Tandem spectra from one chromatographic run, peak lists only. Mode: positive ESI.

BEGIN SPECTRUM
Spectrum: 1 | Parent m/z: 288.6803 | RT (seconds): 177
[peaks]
86.0962|0.08;
102.0889|0.09;
110.0690|1.00;
111.0790|0.09;
116.0680|0.08;
137.0676|0.08;
151.1188|0.08;
152.1234|0.09;
159.0683|0.14;
171.1174|0.08;
176.0721|0.08;
178.1339|0.62;
179.1114|0.09;
207.2031|0.09;
212.1449|0.09;
216.1236|0.10;
223.1559|0.45;
224.1474|0.10;
229.1659|0.14;
234.1332|0.09;
251.1550|0.24;
287.1795|0.12
END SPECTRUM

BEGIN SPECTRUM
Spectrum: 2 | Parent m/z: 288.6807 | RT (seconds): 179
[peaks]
70.0658|0.10;
86.0859|0.05;
110.0711|1.00;
116.0710|0.10;
132.0840|0.05;
159.0617|0.07;
160.0784|0.05;
167.0973|0.05;
178.1292|0.24;
180.1381|0.05;
183.0911|0.05;
183.1401|0.07;
188.0683|0.12;
206.1248|0.09;
220.1432|0.05;
223.0276|0.06;
223.1549|0.28;
224.1661|0.06;
228.1398|0.05;
251.1467|0.09;
271.1852|0.05;
273.1174|0.05
END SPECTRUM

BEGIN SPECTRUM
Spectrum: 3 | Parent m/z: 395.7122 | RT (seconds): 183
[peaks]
70.0639|0.25;
91.0595|0.19;
120.0851|0.20;
127.0807|0.13;
136.0737|0.88;
155.0819|0.45;
183.1476|0.13;
217.1345|1.00;
218.1404|0.17;
229.1531|0.62;
233.1307|0.49;
245.1288|0.63;
246.1441|0.15;
252.1374|0.16;
257.1212|0.20;
261.1246|0.43;
262.1277|0.15;
263.1015|0.15;
288.0888|0.12;
290.1511|0.19;
302.1449|0.13;
348.6742|0.14
END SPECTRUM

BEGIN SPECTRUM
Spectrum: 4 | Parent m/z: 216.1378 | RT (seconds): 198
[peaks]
84.9527|0.07;
116.0748|0.06;
147.0718|0.06;
159.0663|0.99;
160.0704|0.08;
172.0782|0.15;
174.9743|0.08;
175.0671|0.09;
186.0515|0.12;
187.0930|0.05;
216.1350|1.00
END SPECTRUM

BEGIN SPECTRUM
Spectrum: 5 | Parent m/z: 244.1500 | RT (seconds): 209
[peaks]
116.0505|0.09;
130.0616|0.10;
144.0419|0.24;
146.0585|0.23;
147.0563|0.09;
155.0778|0.11;
156.0398|0.11;
158.0583|0.34;
159.0690|1.00;
160.0816|0.22;
162.0560|0.30;
172.0733|0.52;
173.0790|0.18;
174.0901|0.11;
175.0632|0.33;
177.0715|0.10;
185.0821|0.20;
196.0818|0.11;
197.0872|0.18;
198.1002|0.14;
202.0878|0.11;
242.1566|0.13
END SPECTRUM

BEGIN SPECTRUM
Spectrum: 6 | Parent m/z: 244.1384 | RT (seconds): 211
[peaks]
117.0550|0.09;
132.0400|0.09;
146.0607|0.23;
158.0615|0.50;
159.0666|1.00;
160.0622|0.09;
162.0521|0.28;
172.0727|0.48;
173.0785|0.27;
174.0432|0.09;
175.0563|0.10;
183.0720|0.14;
184.0752|0.34;
186.0599|0.15;
187.0469|0.09;
197.0810|0.09;
199.0995|0.09;
210.0889|0.09;
212.1105|0.09;
216.1011|0.12;
223.1608|0.10;
242.1539|0.12
END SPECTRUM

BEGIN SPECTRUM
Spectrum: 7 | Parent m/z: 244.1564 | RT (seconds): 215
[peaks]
130.0629|0.11;
131.0753|0.13;
154.0637|0.07;
156.0798|0.14;
158.0609|0.21;
159.0672|1.00;
160.0724|0.35;
162.0593|0.07;
170.0686|0.08;
172.0764|0.37;
173.0826|0.17;
175.0540|0.12;
176.0699|0.06;
183.0760|0.13;
184.0741|0.46;
185.0802|0.30;
186.0600|0.13;
188.0670|0.10;
198.0878|0.19;
202.0723|0.09;
212.1083|0.09;
242.1522|0.25
END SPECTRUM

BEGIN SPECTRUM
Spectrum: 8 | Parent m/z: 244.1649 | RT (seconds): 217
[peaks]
82.8743|0.14;
131.0680|0.17;
141.0590|0.16;
144.0422|0.15;
146.0614|0.14;
147.0643|0.15;
158.0610|0.30;
159.0691|0.97;
160.0737|0.17;
161.0803|0.20;
172.0785|1.00;
173.0813|0.43;
175.0659|0.38;
176.0758|0.33;
177.0379|0.14;
184.0760|0.43;
185.0797|0.29;
186.0891|0.36;
187.0977|0.14;
199.0551|0.13;
212.1011|0.16;
242.1579|0.48
END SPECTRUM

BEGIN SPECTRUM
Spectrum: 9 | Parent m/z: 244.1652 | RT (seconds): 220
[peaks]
116.0476|0.03;
120.0503|0.03;
129.0690|0.04;
130.0590|0.03;
146.0614|0.21;
147.0672|0.09;
158.0620|0.10;
159.0685|0.70;
160.0728|0.06;
172.0741|0.15;
173.0857|0.07;
174.0602|0.06;
175.0615|0.21;
176.0670|0.04;
184.0758|0.10;
185.0822|0.15;
186.0591|0.08;
198.1238|0.04;
200.0726|0.04;
226.0943|0.03;
242.1565|0.12;
244.1672|1.00
END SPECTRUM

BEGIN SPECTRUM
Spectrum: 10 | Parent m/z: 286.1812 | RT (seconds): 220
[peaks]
95.0843|0.13;
130.0661|0.15;
146.0552|0.30;
159.0682|0.52;
160.0722|0.21;
162.0587|0.34;
172.0772|0.50;
173.0683|0.13;
174.0569|0.30;
175.0691|0.24;
183.0699|0.13;
184.0777|0.51;
185.0809|0.26;
186.0572|0.25;
188.0754|0.25;
198.0905|0.28;
200.0751|0.20;
213.1144|0.14;
230.1183|0.14;
270.1860|0.90;
271.1925|0.17;
286.1847|1.00
END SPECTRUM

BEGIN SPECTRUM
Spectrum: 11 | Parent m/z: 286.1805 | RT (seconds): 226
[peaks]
106.0419|0.15;
132.0401|0.13;
146.0608|0.11;
158.0667|0.24;
159.0689|0.61;
160.0782|0.28;
162.0552|0.20;
172.0766|0.66;
174.0551|0.28;
175.0690|0.23;
176.0654|0.14;
183.0697|0.19;
184.0754|0.50;
185.0787|0.12;
186.0790|0.12;
198.0910|0.29;
202.0877|0.12;
216.1047|0.11;
226.1264|0.16;
268.1706|0.21;
270.1868|0.38;
286.1820|1.00
END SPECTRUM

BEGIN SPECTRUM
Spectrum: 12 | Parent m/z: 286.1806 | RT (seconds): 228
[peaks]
98.0590|0.10;
146.0567|0.16;
159.0670|0.86;
160.0773|0.23;
162.0543|0.22;
170.0596|0.11;
172.0752|0.61;
175.0601|0.49;
183.0703|0.22;
184.0751|0.53;
185.0839|0.12;
186.0615|0.40;
188.0726|0.23;
196.0797|0.11;
197.0754|0.10;
198.0883|0.66;
216.1136|0.11;
226.1186|0.11;
240.1389|0.21;
270.1900|0.40;
284.2023|0.16;
286.1799|1.00
END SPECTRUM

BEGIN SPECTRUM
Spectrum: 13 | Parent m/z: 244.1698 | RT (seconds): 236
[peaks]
93.0562|0.02;
105.0530|0.02;
144.0798|0.02;
158.0623|0.04;
159.0675|0.58;
160.0749|0.12;
161.0783|0.02;
168.0782|0.05;
169.0826|0.02;
172.0732|0.27;
173.0785|0.05;
174.0754|0.03;
175.0604|0.04;
184.0749|0.35;
185.0825|0.29;
186.0842|0.04;
188.0680|0.03;
198.0907|0.03;
199.0992|0.03;
200.0988|0.02;
242.1548|0.25;
244.1696|1.00
END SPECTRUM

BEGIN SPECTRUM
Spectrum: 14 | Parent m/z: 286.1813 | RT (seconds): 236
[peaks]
145.0511|0.08;
158.0565|0.12;
159.0669|0.24;
160.0761|0.07;
162.0530|0.32;
172.0755|0.33;
173.0869|0.09;
174.0583|0.08;
175.0621|0.27;
183.0721|0.11;
184.0728|0.29;
185.0779|0.15;
186.0762|0.12;
198.0915|0.24;
199.0960|0.14;
200.1026|0.07;
212.1048|0.09;
214.0851|0.12;
240.1322|0.08;
270.1819|0.07;
284.2007|0.08;
286.1801|1.00
END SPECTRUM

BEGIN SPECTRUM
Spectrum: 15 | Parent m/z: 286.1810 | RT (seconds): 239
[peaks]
145.0483|0.07;
156.0795|0.05;
158.0614|0.21;
159.0679|0.33;
160.0703|0.11;
162.0557|0.22;
172.0738|0.27;
174.0564|0.06;
175.0611|0.21;
183.0703|0.08;
184.0765|0.28;
185.0805|0.16;
186.0827|0.14;
188.0684|0.05;
198.0919|0.34;
199.0953|0.07;
200.1056|0.05;
212.1094|0.10;
240.1397|0.08;
270.1828|0.05;
284.2013|0.12;
286.1814|1.00
END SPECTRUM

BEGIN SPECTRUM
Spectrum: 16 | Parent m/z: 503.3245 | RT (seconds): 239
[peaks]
135.1120|0.03;
153.1416|0.02;
159.0720|0.02;
160.0704|0.03;
171.1423|0.02;
182.9982|0.02;
242.1528|0.05;
244.1685|1.00;
245.0650|0.03;
245.1671|0.14;
246.1683|0.05;
258.1481|0.06;
258.7562|0.03;
259.1841|0.03;
260.1666|0.23;
261.1683|0.03;
290.1802|0.02;
300.1671|0.02;
457.5483|0.03
END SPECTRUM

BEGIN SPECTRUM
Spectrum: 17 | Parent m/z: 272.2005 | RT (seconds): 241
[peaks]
145.0494|0.01;
158.0613|0.05;
159.0682|0.43;
160.0730|0.08;
161.0768|0.02;
162.0551|0.01;
168.0788|0.05;
172.0754|0.29;
173.0813|0.05;
175.0607|0.10;
184.0747|0.33;
185.0819|0.20;
186.0889|0.06;
187.0959|0.02;
188.0721|0.02;
198.0913|0.06;
199.1279|0.01;
212.1040|0.02;
226.1133|0.01;
256.1691|0.01;
270.1847|0.60;
272.2009|1.00
END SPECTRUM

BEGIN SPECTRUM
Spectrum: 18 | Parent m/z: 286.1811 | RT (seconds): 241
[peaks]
146.0572|0.10;
158.0565|0.12;
159.0672|0.58;
160.0737|0.11;
162.0546|0.19;
172.0739|0.34;
174.0548|0.09;
175.0616|0.21;
183.0665|0.15;
184.0759|0.42;
185.0795|0.08;
198.0919|0.50;
199.0940|0.20;
200.0798|0.08;
201.0745|0.10;
202.0922|0.07;
212.1066|0.12;
226.1297|0.07;
240.1371|0.17;
270.1821|0.09;
284.1996|0.11;
286.1799|1.00
END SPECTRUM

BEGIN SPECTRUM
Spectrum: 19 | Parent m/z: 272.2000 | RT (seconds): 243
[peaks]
130.0644|0.03;
146.0548|0.02;
158.0614|0.06;
159.0690|0.34;
160.0723|0.05;
167.0713|0.01;
168.0787|0.03;
169.0780|0.02;
170.0661|0.01;
172.0768|0.21;
173.0800|0.04;
174.0533|0.01;
175.0640|0.04;
184.0761|0.23;
185.0820|0.16;
186.0904|0.08;
188.0639|0.01;
198.0920|0.04;
200.1042|0.01;
214.1200|0.02;
270.1863|0.44;
272.2022|1.00
END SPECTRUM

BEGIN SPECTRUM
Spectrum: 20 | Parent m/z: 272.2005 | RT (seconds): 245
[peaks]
130.0662|0.02;
146.0618|0.05;
147.0645|0.02;
158.0594|0.03;
159.0676|0.82;
160.0708|0.12;
162.0551|0.04;
168.0798|0.06;
172.0755|0.42;
173.0805|0.08;
175.0610|0.15;
176.0638|0.02;
184.0756|0.53;
185.0810|0.36;
186.0900|0.17;
187.0995|0.02;
198.0918|0.04;
199.0929|0.02;
214.1230|0.02;
270.1851|0.43;
272.2009|1.00
END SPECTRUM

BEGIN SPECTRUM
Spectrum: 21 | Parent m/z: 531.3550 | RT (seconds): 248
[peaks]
155.0831|0.06;
159.0674|0.11;
173.0908|0.05;
186.0894|0.04;
212.1316|0.04;
225.2129|0.04;
256.1687|0.04;
258.1765|0.05;
260.1642|1.00;
261.1708|0.08;
270.1854|0.87;
271.1872|0.38;
272.2010|0.84;
273.1989|0.23;
274.1808|0.24;
286.1736|0.08;
288.1209|0.04;
357.1996|0.04;
404.2389|0.04;
487.3176|0.04;
527.3073|0.04;
528.3118|0.06
END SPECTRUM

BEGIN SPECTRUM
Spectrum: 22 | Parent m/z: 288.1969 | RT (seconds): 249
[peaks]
146.0584|0.05;
158.0593|0.09;
159.0674|0.34;
160.0754|0.09;
162.0543|0.14;
172.0766|0.17;
173.0790|0.04;
175.0632|0.20;
176.0676|0.04;
183.0664|0.05;
184.0766|0.22;
185.0824|0.04;
186.0873|0.11;
188.0719|0.10;
189.0744|0.07;
198.0914|0.14;
199.0962|0.04;
202.0829|0.04;
212.1076|0.06;
270.1806|0.04;
286.1788|0.38;
288.1980|1.00
END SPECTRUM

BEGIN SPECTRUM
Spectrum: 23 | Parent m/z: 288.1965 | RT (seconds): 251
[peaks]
130.0644|0.02;
158.0625|0.08;
159.0678|0.29;
160.0727|0.03;
162.0551|0.13;
172.0744|0.11;
173.0803|0.04;
174.0549|0.03;
175.0634|0.14;
176.0698|0.06;
183.0664|0.07;
184.0761|0.21;
185.0813|0.08;
186.0837|0.05;
188.0700|0.04;
198.0916|0.18;
199.0956|0.05;
200.0808|0.03;
212.1076|0.03;
226.1302|0.03;
286.1804|0.35;
288.1979|1.00
END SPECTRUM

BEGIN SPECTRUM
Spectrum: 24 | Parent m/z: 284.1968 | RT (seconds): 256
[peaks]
144.0493|0.09;
146.0581|0.22;
158.0585|0.28;
159.0677|0.38;
160.0724|0.11;
162.0550|0.25;
172.0747|0.41;
175.0615|0.22;
176.0712|0.14;
183.0656|0.26;
184.0764|1.00;
185.0817|0.30;
186.0556|0.45;
188.0708|0.28;
196.0730|0.09;
198.0912|0.83;
199.0977|0.12;
202.0856|0.13;
212.1029|0.24;
240.1399|0.08;
268.1689|0.11;
284.1994|0.25
END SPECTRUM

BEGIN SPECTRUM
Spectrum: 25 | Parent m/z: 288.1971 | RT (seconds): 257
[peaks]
130.0630|0.05;
132.0400|0.03;
146.0585|0.05;
158.0578|0.07;
159.0664|0.36;
160.0707|0.07;
162.0540|0.11;
172.0749|0.10;
175.0625|0.18;
176.0665|0.07;
183.0694|0.09;
184.0740|0.17;
185.0815|0.07;
186.0840|0.09;
188.0698|0.09;
198.0910|0.18;
199.0953|0.05;
202.0858|0.03;
212.1044|0.04;
226.1240|0.03;
286.1807|0.38;
288.1968|1.00
END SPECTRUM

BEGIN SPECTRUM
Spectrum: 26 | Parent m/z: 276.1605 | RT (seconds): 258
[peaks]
130.0650|0.03;
131.0749|0.03;
146.0598|0.17;
147.0677|0.15;
158.0613|0.05;
159.0659|0.18;
160.0674|0.04;
161.0707|0.05;
162.0535|0.06;
163.0598|0.06;
172.0721|0.03;
174.0770|0.06;
175.0618|1.00;
176.0670|0.17;
186.0914|0.11;
188.0684|0.24;
202.0853|0.17;
230.1206|0.03;
242.1543|0.05;
273.2027|0.11;
274.1810|0.91;
276.1605|0.29
END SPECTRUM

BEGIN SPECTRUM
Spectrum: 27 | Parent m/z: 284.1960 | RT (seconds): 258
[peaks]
146.0597|0.20;
154.0696|0.09;
156.0785|0.08;
158.0592|0.30;
159.0658|0.41;
160.0743|0.08;
162.0563|0.13;
172.0767|0.57;
174.0567|0.12;
175.0605|0.29;
176.0734|0.12;
183.0664|0.32;
184.0758|0.98;
185.0820|0.32;
186.0585|0.50;
188.0673|0.24;
198.0896|1.00;
199.0964|0.12;
201.0798|0.09;
212.1078|0.18;
226.1215|0.13;
240.1401|0.22
END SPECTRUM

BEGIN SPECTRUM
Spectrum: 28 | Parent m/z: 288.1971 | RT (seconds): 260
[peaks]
146.0602|0.05;
158.0595|0.09;
159.0673|0.37;
160.0721|0.08;
162.0543|0.12;
170.0633|0.03;
172.0748|0.11;
175.0617|0.17;
176.0707|0.06;
183.0672|0.09;
184.0747|0.16;
185.0809|0.09;
186.0834|0.15;
188.0723|0.06;
198.0907|0.21;
199.0955|0.05;
202.0885|0.03;
212.1058|0.04;
226.1222|0.04;
240.1357|0.03;
286.1799|0.52;
288.1971|1.00
END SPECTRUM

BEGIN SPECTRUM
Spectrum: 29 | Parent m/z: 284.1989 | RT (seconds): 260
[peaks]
130.0636|0.15;
146.0573|0.14;
158.0615|0.24;
159.0677|0.48;
160.0743|0.14;
162.0535|0.23;
172.0732|0.28;
174.0542|0.12;
175.0612|0.35;
183.0682|0.42;
184.0742|0.76;
185.0829|0.23;
186.0559|0.37;
188.0688|0.28;
198.0896|1.00;
199.0954|0.14;
200.0698|0.11;
202.0873|0.11;
212.1047|0.24;
226.1235|0.14;
240.1372|0.24;
284.1977|0.26
END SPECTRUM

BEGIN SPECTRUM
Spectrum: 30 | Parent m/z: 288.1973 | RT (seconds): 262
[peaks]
146.0597|0.04;
158.0596|0.06;
159.0668|0.28;
160.0690|0.04;
162.0552|0.10;
172.0750|0.10;
173.0799|0.04;
175.0623|0.12;
176.0659|0.03;
183.0673|0.04;
184.0749|0.12;
185.0805|0.05;
186.0849|0.10;
188.0700|0.05;
198.0921|0.15;
199.0959|0.03;
212.1063|0.02;
226.1242|0.02;
240.1389|0.02;
270.1842|0.02;
286.1810|0.27;
288.1967|1.00
END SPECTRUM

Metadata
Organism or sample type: Pseudomonas aeruginosa
Instrument: microTOF LC
This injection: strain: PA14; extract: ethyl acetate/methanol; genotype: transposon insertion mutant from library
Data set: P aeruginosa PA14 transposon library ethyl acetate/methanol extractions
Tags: proteomics
